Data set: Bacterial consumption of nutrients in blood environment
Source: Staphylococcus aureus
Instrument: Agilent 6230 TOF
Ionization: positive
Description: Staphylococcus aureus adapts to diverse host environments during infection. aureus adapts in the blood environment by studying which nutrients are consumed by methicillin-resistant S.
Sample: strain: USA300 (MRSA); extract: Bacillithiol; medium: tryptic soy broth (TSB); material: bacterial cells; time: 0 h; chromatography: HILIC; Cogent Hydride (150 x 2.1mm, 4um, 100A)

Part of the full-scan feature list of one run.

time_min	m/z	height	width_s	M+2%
13.06	179.070	4.2e5	119	-
13.06	195.066	1.6e5	111	-
13.06	158.166	8.8e4	11	-
13.06	199.030	7.6e4	86	-
13.06	221.116	5.5e4	202	-
13.08	241.113	5.5e4	32	-
13.10	243.184	4.6e4	8	-
13.11	224.179	6.2e4	13	-
13.11	239.112	5.1e4	65	-
13.11	103.088	4.3e4	24	-
13.16	127.122	4.2e4	13	-
13.18	112.111	8.1e4	11	-
13.18	51.058	5.7e4	9	-
13.20	146.166	1.2e7	11	-
13.20	73.587	7.0e5	9	-
13.20	72.081	4.6e5	13	-
13.20	129.138	2.4e5	11	-
13.20	102.605	1.1e5	9	-
13.20	65.073	7.8e4	9	-
13.20	58.065	6.1e4	11	-
13.25	141.101	4.2e4	5	-
13.26	160.180	1.0e5	10	-
13.26	156.150	4.1e4	8	-
13.28	94.100	5.6e5	12	-
13.28	94.601	7.1e4	11	-
13.30	187.194	5.1e6	8	1
13.30	85.586	1.6e5	11	-
13.30	113.107	4.1e4	12	-
13.30	71.571	4.0e4	10	-
13.31	170.167	6.0e5	14	-
13.33	243.187	7.0e4	8	-
13.36	408.270	3.9e4	8	-
13.38	133.133	4.6e5	21	-
13.38	300.204	9.2e4	12	-
13.38	245.236	5.0e4	10	-
13.43	114.613	2.6e5	11	-
13.43	228.221	1.3e5	11	-
13.45	61.007	4.8e4	18	-
13.46	143.118	8.1e4	46	-
13.48	203.225	3.3e5	10	-
